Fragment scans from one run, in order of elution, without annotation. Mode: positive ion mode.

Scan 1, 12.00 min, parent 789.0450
Product m/z | RA
:-: | :-:
103.0749 | 0.33
117.0919 | 0.67
173.1185 | 0.45
175.1310 | 0.46
375.2364 | 0.34
389.2497 | 0.40
447.2907 | 0.51
491.3230 | 0.43
505.3334 | 0.59
531.3504 | 0.32
563.3744 | 0.71
576.3783 | 0.40
607.4031 | 0.46
621.4207 | 1.00
665.4432 | 0.51
679.4570 | 0.47
709.4722 | 0.34
723.4834 | 0.39
737.5002 | 0.42
774.5225 | 0.33
781.5281 | 0.37
783.5316 | 0.40
785.5352 | 0.34
786.5172 | 0.55
786.7783 | 0.42
787.0286 | 0.48
787.2936 | 0.34
789.0515 | 0.95

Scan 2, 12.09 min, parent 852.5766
Product m/z | RA
:-: | :-:
175.1329 | 0.10
233.1754 | 0.10
433.2765 | 0.09
447.2915 | 0.10
482.3148 | 0.11
505.3307 | 0.09
511.3317 | 0.11
563.3774 | 0.10
593.3843 | 0.10
607.4038 | 0.19
621.4177 | 0.16
651.4262 | 0.13
665.4441 | 0.21
679.4610 | 0.09
723.4869 | 0.15
767.5145 | 0.13
825.5503 | 0.11
837.8140 | 0.10
838.3235 | 0.10
848.8195 | 0.10
849.0704 | 0.09
849.5832 | 0.11
849.8513 | 0.23
850.1021 | 0.14
850.3561 | 0.15
850.5908 | 0.10
850.8373 | 0.25
852.5785 | 1.00

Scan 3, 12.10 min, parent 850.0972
Product m/z | RA
:-: | :-:
115.0768 | 0.53
117.0912 | 0.53
186.1246 | 0.46
375.2376 | 0.35
473.3107 | 0.36
505.3322 | 0.42
533.3407 | 0.44
549.3605 | 0.56
563.3734 | 0.43
607.3995 | 0.52
608.4033 | 0.43
621.4171 | 0.47
651.4254 | 0.42
665.4443 | 1.00
679.4608 | 0.59
723.4807 | 0.45
767.5220 | 0.41
781.5269 | 0.72
782.5303 | 0.39
839.5739 | 0.40
846.8329 | 0.55
847.3304 | 0.43
847.5789 | 0.54
847.8339 | 0.44
848.0844 | 0.43
848.3179 | 0.50
848.5796 | 0.60
850.0978 | 0.96

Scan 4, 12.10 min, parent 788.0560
Product m/z | RA
:-: | :-:
117.0904 | 0.54
175.1322 | 0.79
215.1455 | 0.36
389.2536 | 0.37
402.2568 | 0.39
433.2783 | 0.40
447.2903 | 0.77
489.3166 | 0.36
505.3340 | 0.71
506.3358 | 0.47
547.8666 | 0.37
549.3626 | 0.57
554.3665 | 0.36
563.3722 | 1.00
607.4017 | 0.63
621.4165 | 0.60
627.4135 | 0.44
633.9347 | 0.38
651.4337 | 0.47
665.4430 | 0.82
679.4565 | 0.62
709.4637 | 0.43
723.4851 | 0.47
724.4896 | 0.39
737.5020 | 0.42
738.5063 | 0.42
781.5240 | 0.73
788.0540 | 0.52

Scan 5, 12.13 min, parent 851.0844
Product m/z | RA
:-: | :-:
115.0754 | 0.11
117.0907 | 0.16
233.1711 | 0.10
505.3294 | 0.12
549.3613 | 0.10
562.3694 | 0.11
563.3769 | 0.10
607.3998 | 0.13
608.4111 | 0.11
621.4135 | 0.24
665.4451 | 0.20
679.4572 | 0.13
709.4698 | 0.14
723.4879 | 0.17
753.5029 | 0.11
767.5067 | 0.13
781.5197 | 0.10
837.5606 | 0.12
839.5707 | 0.11
846.5820 | 0.12
846.8262 | 0.11
847.3381 | 0.15
847.8224 | 0.14
848.5721 | 0.22
848.8225 | 0.28
849.0695 | 0.21
849.3246 | 0.23
851.0859 | 1.00

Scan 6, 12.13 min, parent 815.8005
Product m/z | RA
:-: | :-:
115.0748 | 0.14
117.0921 | 0.16
157.1025 | 0.12
157.1191 | 0.16
233.1731 | 0.18
389.2478 | 0.17
491.3170 | 0.15
505.3326 | 0.23
506.3442 | 0.13
519.3503 | 0.14
549.3652 | 0.16
563.3792 | 0.13
622.4152 | 0.12
665.4413 | 0.17
679.4583 | 0.12
685.4708 | 0.17
737.4938 | 0.18
801.0428 | 0.16
801.2819 | 0.20
812.0457 | 0.14
812.2977 | 0.56
812.5459 | 0.35
812.7972 | 0.18
813.0573 | 0.35
813.3263 | 0.19
813.5790 | 0.14
813.8247 | 0.21
815.7983 | 1.00

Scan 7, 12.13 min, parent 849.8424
Product m/z | RA
:-: | :-:
117.0910 | 0.50
161.1158 | 0.48
179.1173 | 0.40
233.1729 | 0.43
424.2700 | 0.40
433.2727 | 0.73
491.3154 | 0.50
505.3318 | 0.45
533.3517 | 0.41
563.3738 | 0.48
598.3911 | 0.51
607.4036 | 0.89
621.4195 | 0.64
651.4262 | 0.49
665.4415 | 1.00
709.4730 | 0.56
723.4912 | 0.68
737.5015 | 0.45
767.5099 | 0.62
781.5273 | 0.83
825.5533 | 0.54
839.5717 | 0.75
847.0768 | 0.49
847.3309 | 0.68
847.5841 | 0.52
848.0726 | 0.40
848.3333 | 0.50
849.8489 | 0.72

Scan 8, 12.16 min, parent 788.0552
Product m/z | RA
:-: | :-:
117.0897 | 0.44
175.1324 | 0.67
215.1454 | 0.44
389.2525 | 0.68
431.2768 | 0.50
447.2932 | 0.64
475.3069 | 0.48
496.3192 | 0.43
505.3361 | 0.62
518.3376 | 0.50
547.3597 | 0.70
549.3566 | 0.72
550.3646 | 0.53
563.3772 | 0.66
564.3768 | 0.45
607.3992 | 0.74
621.4119 | 0.88
635.4247 | 0.42
665.4450 | 0.82
679.4579 | 1.00
723.4866 | 0.61
724.4823 | 0.47
737.4971 | 0.77
774.1221 | 0.40
781.5357 | 0.56
782.5253 | 0.42
784.7853 | 0.43
786.5390 | 0.64

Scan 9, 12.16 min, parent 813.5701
Product m/z | RA
:-: | :-:
117.0912 | 0.35
161.1156 | 0.40
175.1312 | 0.56
433.2748 | 0.60
447.2925 | 0.39
453.2906 | 0.39
505.3335 | 0.37
540.3564 | 0.48
549.3574 | 0.43
563.3762 | 0.77
607.4061 | 0.56
621.4169 | 0.49
622.4139 | 0.45
627.4197 | 0.34
665.4390 | 0.43
677.4435 | 0.37
679.4547 | 0.45
723.4813 | 0.65
737.5059 | 0.52
767.5126 | 0.40
781.5311 | 0.54
810.5562 | 0.34
811.0613 | 0.59
811.3079 | 0.51
811.5658 | 0.57
811.8145 | 0.42
812.0482 | 1.00
813.5661 | 0.66

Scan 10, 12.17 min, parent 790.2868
Product m/z | RA
:-: | :-:
117.0919 | 0.20
175.1355 | 0.12
186.1245 | 0.12
389.2484 | 0.14
395.2536 | 0.09
460.3024 | 0.08
505.3332 | 0.09
540.8533 | 0.14
549.3626 | 0.09
563.3759 | 0.16
564.3845 | 0.09
569.3764 | 0.09
607.4039 | 0.10
621.4203 | 0.21
634.4281 | 0.08
665.4445 | 0.11
666.4496 | 0.09
679.4642 | 0.16
723.4878 | 0.17
737.5037 | 0.23
765.5070 | 0.10
781.5323 | 0.10
782.5281 | 0.10
786.5414 | 0.10
786.7885 | 0.12
787.8145 | 0.20
788.3062 | 0.11
790.2883 | 1.00

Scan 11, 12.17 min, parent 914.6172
Product m/z | RA
:-: | :-:
97.0652 | 0.19
161.1162 | 0.26
175.1317 | 0.15
186.1253 | 0.17
468.2875 | 0.14
505.3321 | 0.15
517.3378 | 0.17
591.2604 | 1.00
592.2697 | 0.33
607.2668 | 0.18
608.2668 | 0.23
608.4140 | 0.14
609.2716 | 0.88
610.2816 | 0.26
621.4172 | 0.16
622.4187 | 0.14
651.4323 | 0.14
665.4460 | 0.19
693.4572 | 0.17
723.4855 | 0.21
779.5002 | 0.14
899.8793 | 0.16
910.3701 | 0.21
910.6169 | 0.16
910.8654 | 0.17
911.1215 | 0.15
911.8853 | 0.17
914.6207 | 0.26

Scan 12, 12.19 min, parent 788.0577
Product m/z | RA
:-: | :-:
115.0761 | 0.51
117.0925 | 0.49
173.1162 | 0.38
175.1320 | 0.45
186.1237 | 0.60
313.1986 | 0.35
389.2520 | 0.85
409.2668 | 0.37
431.2833 | 0.39
447.2935 | 0.68
489.3155 | 0.45
505.3385 | 0.70
547.3676 | 0.41
563.3809 | 0.86
607.4052 | 0.88
608.4003 | 0.50
621.4180 | 0.84
622.4227 | 0.35
627.4187 | 0.38
634.4297 | 0.42
651.4290 | 0.35
665.4471 | 1.00
679.4601 | 0.54
723.4865 | 0.63
724.4952 | 0.36
737.5040 | 0.55
767.5142 | 0.35
781.5298 | 0.80

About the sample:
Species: Cyanobacteria
Instrument: maXis
Data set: Cyanobacteria Plate 32 33 34
